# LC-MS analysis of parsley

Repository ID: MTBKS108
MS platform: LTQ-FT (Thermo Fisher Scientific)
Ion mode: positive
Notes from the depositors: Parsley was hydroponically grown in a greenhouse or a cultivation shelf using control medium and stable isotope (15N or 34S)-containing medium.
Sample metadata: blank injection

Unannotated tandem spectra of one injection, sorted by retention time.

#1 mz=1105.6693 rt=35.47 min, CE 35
979.352 40; 1018.774 100; 1027.982 47; 1059.651 40; 1087.008 25
1090.588 33

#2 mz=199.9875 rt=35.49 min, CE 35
158.882 100

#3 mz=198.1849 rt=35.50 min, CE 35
57.965 3; 67.045 22; 68.952 44; 72.028 15; 79.035 21
80.985 37; 82.979 74; 84.961 10; 86.040 13; 93.125 38
95.044 57; 97.078 100; 98.928 3; 100.052 37; 105.030 16
105.990 24; 107.039 55; 109.097 11; 110.969 32; 113.956 34
119.017 5; 121.105 36; 124.125 12; 125.133 19; 128.073 31
135.080 16; 138.163 10; 139.953 3; 141.918 11; 156.146 25
156.983 91; 163.175 16; 170.120 4; 176.858 4; 180.121 40
181.085 4

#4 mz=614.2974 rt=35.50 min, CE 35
315.884 32; 323.343 38; 335.672 45; 420.214 13; 474.198 18
515.965 6; 516.905 15; 531.358 30; 541.612 82; 550.578 29
567.934 34; 569.010 28; 572.465 17; 573.531 9; 577.370 15
579.283 15; 582.969 16; 586.796 26; 587.937 9; 595.906 27
597.262 100; 598.913 12; 600.032 16; 605.919 38

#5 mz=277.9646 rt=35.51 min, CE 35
163.036 3; 189.229 2; 206.006 2; 211.145 5; 220.888 3
231.164 4; 231.939 5; 232.788 7; 234.079 3; 235.224 100
236.287 25; 237.028 60; 240.035 2; 241.238 5; 249.882 7
254.944 3; 259.157 20; 260.131 15; 262.718 3; 271.726 6
273.061 6

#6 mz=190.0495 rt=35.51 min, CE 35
144.097 6; 145.040 3; 149.015 100; 166.073 3; 167.053 2
172.061 41; 174.978 4; 180.871 3

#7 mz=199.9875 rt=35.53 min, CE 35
158.824 100

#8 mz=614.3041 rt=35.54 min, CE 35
198.773 15; 219.800 8; 230.854 3; 282.332 3; 289.043 8
364.301 12; 389.270 7; 445.154 21; 462.811 17; 480.129 38
482.369 6; 488.425 6; 504.669 7; 511.901 17; 516.170 11
549.430 7; 554.517 12; 559.234 4; 566.433 44; 568.563 22
570.063 11; 570.821 27; 572.099 95; 572.858 18; 578.162 18
591.076 30; 595.661 100; 596.875 68; 597.684 6; 603.259 45

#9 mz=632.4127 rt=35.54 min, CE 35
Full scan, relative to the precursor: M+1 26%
207.123 48; 263.200 26; 320.231 22; 372.816 8; 475.042 52
483.957 12; 506.993 19; 528.536 15; 531.061 34; 538.961 4
544.780 20; 574.938 27; 585.985 43; 587.707 18; 590.476 44
597.190 19; 603.732 17; 614.277 100; 615.064 47; 620.267 27
622.451 8; 624.243 18

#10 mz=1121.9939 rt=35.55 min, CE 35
455.059 4; 646.199 4; 679.117 2; 766.057 3; 778.032 14
779.235 3; 858.265 6; 870.276 2; 878.056 19; 879.388 2
890.190 34; 891.383 6; 978.217 3; 990.121 100; 991.379 11
1008.543 2; 1103.985 2

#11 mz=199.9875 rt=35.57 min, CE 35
158.978 100

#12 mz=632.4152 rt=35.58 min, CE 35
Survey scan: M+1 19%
206.987 39; 243.004 16; 263.149 4; 475.274 68; 504.281 18
537.437 13; 560.168 5; 568.538 9; 573.619 10; 575.589 38
577.050 22; 583.540 13; 586.443 9; 587.130 10; 588.601 29
614.062 74; 615.225 17; 617.744 100; 623.308 89

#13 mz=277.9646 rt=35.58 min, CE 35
106.873 2; 181.179 3; 195.040 15; 198.976 4; 211.100 3
215.214 2; 221.239 5; 224.980 4; 232.122 7; 233.217 5
235.167 100; 249.036 5; 250.124 6; 252.857 2; 254.835 6
259.198 13; 260.154 21; 261.100 5; 262.319 2

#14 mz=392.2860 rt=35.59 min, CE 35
148.964 100; 150.046 56; 166.861 40; 174.988 4; 188.944 3
218.896 4; 225.018 4; 246.304 3; 257.170 5; 260.951 11
261.841 5; 266.882 5; 279.233 14; 280.095 31; 286.231 7
294.158 6; 296.006 2; 300.899 6; 329.221 7; 334.201 4
348.326 10; 349.952 7; 350.989 7; 357.380 5; 360.383 6
374.081 21; 375.161 11

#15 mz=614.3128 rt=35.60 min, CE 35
356.054 11; 367.305 7; 400.149 8; 462.533 6; 463.365 9
500.725 5; 514.696 16; 520.535 17; 525.361 16; 546.628 6
556.365 14; 566.613 54; 567.830 8; 568.977 6; 570.846 13
572.856 30; 577.362 16; 582.134 59; 586.698 4; 593.351 19
595.487 60; 596.515 100; 599.186 32; 604.440 29; 610.903 16

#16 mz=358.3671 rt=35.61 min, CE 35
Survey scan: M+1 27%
101.985 21; 106.129 82; 130.074 20; 139.148 11; 175.107 5
202.113 5; 228.965 20; 235.292 7; 240.891 8; 245.242 7
247.142 12; 266.760 5; 270.972 10; 274.143 9; 277.235 4
279.064 12; 281.899 20; 283.341 4; 292.272 7; 294.159 9
296.357 79; 299.342 6; 313.342 13; 314.257 100; 314.907 20
316.186 33; 317.179 29; 319.143 5; 322.284 60; 323.151 14
331.151 8; 333.816 18; 335.021 12; 337.102 11; 342.193 18
343.246 11

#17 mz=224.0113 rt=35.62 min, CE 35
121.068 3; 123.019 2; 152.063 18; 153.114 16; 163.873 2
182.914 100; 195.125 3; 201.064 8; 205.220 9; 206.191 9
207.114 16; 208.167 6; 209.068 4

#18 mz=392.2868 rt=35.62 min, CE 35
117.951 4; 121.964 7; 149.023 100; 149.991 59; 167.089 23
167.937 5; 234.002 4; 235.185 6; 251.279 5; 279.056 20
280.289 31; 301.111 4; 302.877 3; 315.274 2; 321.113 5
329.168 3; 334.148 3; 346.067 8; 347.317 23; 349.164 6
351.204 13; 351.926 7; 365.313 3; 367.668 3; 369.044 10
373.886 45; 375.044 8; 380.837 5; 383.003 3

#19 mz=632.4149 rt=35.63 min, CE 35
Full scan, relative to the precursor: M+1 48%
262.134 62; 262.837 29; 399.284 10; 474.864 44; 506.192 12
510.943 36; 524.669 12; 538.635 19; 557.869 48; 559.924 24
568.717 23; 576.126 37; 586.251 5; 590.812 14; 594.195 6
601.076 18; 609.856 10; 612.346 43; 613.804 100; 615.172 30
616.297 34; 620.787 49; 621.951 25

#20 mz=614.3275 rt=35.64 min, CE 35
240.949 8; 344.292 10; 371.376 62; 403.186 5; 413.874 15
429.426 7; 452.304 12; 477.124 13; 484.454 28; 487.939 20
510.501 17; 542.777 32; 567.343 41; 568.190 12; 570.054 21
578.312 25; 591.462 100; 595.998 34; 596.642 85; 597.272 38

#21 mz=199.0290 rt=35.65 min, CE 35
67.017 4; 69.082 10; 72.049 4; 78.932 4; 80.938 12
82.986 16; 84.052 2; 85.969 4; 93.069 7; 94.966 13
97.056 19; 98.108 3; 100.086 5; 104.979 2; 106.971 13
109.029 2; 109.997 2; 111.074 15; 114.108 4; 121.043 12
125.123 3; 128.126 8; 139.061 3; 142.039 3; 158.007 100
163.107 3; 180.165 3; 181.150 7

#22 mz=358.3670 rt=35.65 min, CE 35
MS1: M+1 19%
101.995 12; 116.125 2; 198.932 9; 203.055 13; 204.079 9
223.020 15; 262.146 5; 268.248 8; 269.314 9; 270.101 3
286.195 59; 307.816 6; 317.175 71; 318.219 10; 323.250 17
330.270 8; 331.171 16; 334.090 11; 334.870 18; 338.217 3
339.418 100; 342.108 9; 343.000 10; 345.958 11

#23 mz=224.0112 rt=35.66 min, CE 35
152.015 9; 153.012 20; 166.040 4; 167.076 2; 176.955 2
180.040 2; 182.872 100; 196.041 6; 200.946 7; 203.038 3
205.021 8; 206.075 12; 207.120 25; 208.242 9; 209.092 6

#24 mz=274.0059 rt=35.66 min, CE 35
102.024 4; 123.116 4; 131.130 5; 135.131 15; 137.952 17
145.148 3; 159.161 12; 160.144 3; 163.091 22; 172.159 4
175.137 11; 178.036 10; 184.109 4; 191.044 11; 192.087 3
199.167 11; 212.126 3; 213.184 13; 215.048 45; 218.106 6
227.256 6; 228.003 32; 229.762 4; 231.003 8; 232.968 100
244.973 4; 246.176 10; 247.113 4; 251.036 30; 253.231 6
257.046 13; 258.944 12

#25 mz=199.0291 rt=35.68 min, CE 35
67.074 2; 69.054 12; 71.032 3; 72.048 4; 78.923 5
81.045 11; 83.070 21; 84.042 3; 86.041 5; 93.012 10
94.944 12; 97.009 21; 99.981 9; 108.987 2; 110.148 3
111.077 16; 114.008 9; 121.094 14; 125.000 5; 128.100 9
135.124 4; 139.009 2; 142.068 3; 157.989 100; 163.148 3
171.090 4; 180.091 4; 181.062 6

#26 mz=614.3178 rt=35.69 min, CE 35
236.042 8; 273.138 9; 287.254 9; 315.190 8; 323.190 18
357.059 25; 459.403 8; 485.310 22; 513.396 8; 539.641 6
540.950 23; 555.202 26; 558.109 7; 567.764 22; 569.945 57
572.461 13; 578.158 14; 584.069 10; 586.138 45; 590.651 17
594.079 9; 595.795 97; 596.528 100; 598.771 23; 605.524 24

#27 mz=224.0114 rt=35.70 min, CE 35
144.982 3; 152.058 9; 153.095 22; 154.069 2; 167.165 3
178.184 4; 181.989 6; 182.964 100; 187.243 2; 195.176 4
200.771 8; 205.212 20; 206.082 16; 207.140 27; 208.090 7
209.152 2

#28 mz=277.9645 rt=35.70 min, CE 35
96.980 3; 105.088 2; 109.070 3; 125.034 6; 137.019 7
147.111 2; 149.122 3; 189.070 3; 193.903 2; 195.131 7
200.164 2; 215.085 6; 219.189 4; 220.837 4; 231.284 16
232.183 10; 233.197 14; 235.192 100; 237.114 59; 245.982 4
249.203 11; 254.865 6; 259.111 15; 260.119 29; 261.218 5
263.012 3

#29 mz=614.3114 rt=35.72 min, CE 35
228.040 54; 283.184 22; 307.695 21; 341.270 17; 346.867 34
371.366 41; 469.985 29; 518.395 56; 530.912 56; 533.945 68
537.429 36; 549.986 15; 552.546 43; 558.553 13; 560.815 42
567.486 15; 568.143 69; 568.856 45; 569.620 58; 570.950 29
572.239 21; 586.906 22; 588.448 12; 589.521 52; 591.626 63
594.042 31; 595.612 100; 596.300 36; 597.636 33; 603.327 40
604.516 38

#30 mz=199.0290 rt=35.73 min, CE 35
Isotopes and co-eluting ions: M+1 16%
66.918 4; 69.001 14; 70.991 4; 72.050 4; 79.028 6
81.008 12; 82.970 27; 83.995 4; 86.037 4; 93.058 13
95.120 8; 96.034 2; 96.944 25; 99.992 8; 105.029 3
105.912 3; 107.041 13; 109.103 3; 110.999 15; 114.141 6
121.056 17; 122.070 3; 124.969 8; 128.097 7; 135.116 5
139.165 4; 141.934 2; 157.850 100; 163.107 5; 171.149 3
180.189 5; 181.111 6

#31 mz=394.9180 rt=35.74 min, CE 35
132.050 9; 149.114 20; 168.867 13; 169.946 5; 175.083 7
201.198 7; 235.086 8; 236.253 7; 236.972 17; 240.978 6
253.169 8; 264.984 18; 288.210 10; 293.183 18; 305.074 14
307.332 9; 313.054 5; 320.309 9; 331.115 15; 333.282 5
334.703 16; 339.000 54; 344.085 5; 349.248 80; 350.993 12
351.831 6; 353.803 44; 356.845 5; 357.893 13; 365.821 16
366.789 28; 371.850 15; 376.108 85; 377.335 100; 385.023 6
387.092 14

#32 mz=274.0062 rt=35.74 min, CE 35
123.108 12; 144.888 9; 147.108 24; 148.106 15; 149.050 20
151.077 17; 162.201 28; 162.928 24; 171.076 21; 174.050 9
175.072 18; 176.001 14; 178.125 20; 181.140 6; 184.972 12
189.212 54; 197.244 16; 201.154 30; 203.049 12; 204.217 6
214.859 12; 217.200 61; 218.229 11; 223.033 18; 227.924 35
231.893 21; 233.029 100; 245.894 45; 246.870 49; 250.767 31
252.810 27; 259.037 29

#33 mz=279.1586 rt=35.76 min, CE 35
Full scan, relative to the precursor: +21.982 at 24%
148.972 33; 166.963 11; 204.809 100; 237.851 5; 261.071 10

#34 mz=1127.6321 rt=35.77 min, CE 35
759.892 26; 1091.767 21; 1099.641 100; 1109.683 62; 1112.335 50

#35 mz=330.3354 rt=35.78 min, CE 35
102.072 3; 106.115 4; 253.041 3; 287.346 2; 288.952 11
312.372 100; 313.330 4; 319.027 3

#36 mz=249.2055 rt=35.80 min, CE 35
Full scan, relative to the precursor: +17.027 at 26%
100.958 6; 115.018 29; 116.933 12; 132.991 2; 144.046 3
173.044 100; 175.026 11; 190.916 2; 192.974 5; 202.987 5
205.184 6; 207.864 4; 221.204 4; 231.056 11

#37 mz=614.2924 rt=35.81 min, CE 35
221.138 14; 264.924 6; 314.785 9; 357.266 11; 414.905 8
439.316 10; 462.671 6; 476.146 4; 484.715 20; 520.893 42
539.972 6; 544.775 11; 546.800 8; 549.120 23; 561.426 18
567.997 36; 571.345 20; 573.316 22; 574.640 12; 578.124 15
596.465 100

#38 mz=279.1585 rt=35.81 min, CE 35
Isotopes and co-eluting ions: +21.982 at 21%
148.995 27; 167.034 9; 201.047 2; 204.832 100; 236.731 3
237.882 6; 261.151 8

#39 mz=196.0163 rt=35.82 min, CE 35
84.118 3; 137.969 100; 139.101 15; 149.196 4; 151.018 12
151.958 9; 153.003 3; 154.883 85; 163.068 2; 175.174 4
177.097 7; 178.218 10; 181.067 3; 184.183 5

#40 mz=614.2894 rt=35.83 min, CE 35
221.017 20; 271.908 12; 283.125 30; 300.307 33; 307.874 15
336.792 26; 356.094 9; 364.283 8; 370.277 57; 371.319 14
375.202 5; 429.992 25; 437.161 7; 496.568 27; 497.299 17
509.445 10; 522.445 25; 543.091 19; 549.769 11; 552.179 19
553.138 9; 562.926 11; 568.504 12; 572.843 33; 574.309 10
578.928 33; 586.133 24; 588.258 9; 590.955 35; 592.735 41
596.377 91; 597.344 12; 598.031 8; 600.017 100; 605.582 34
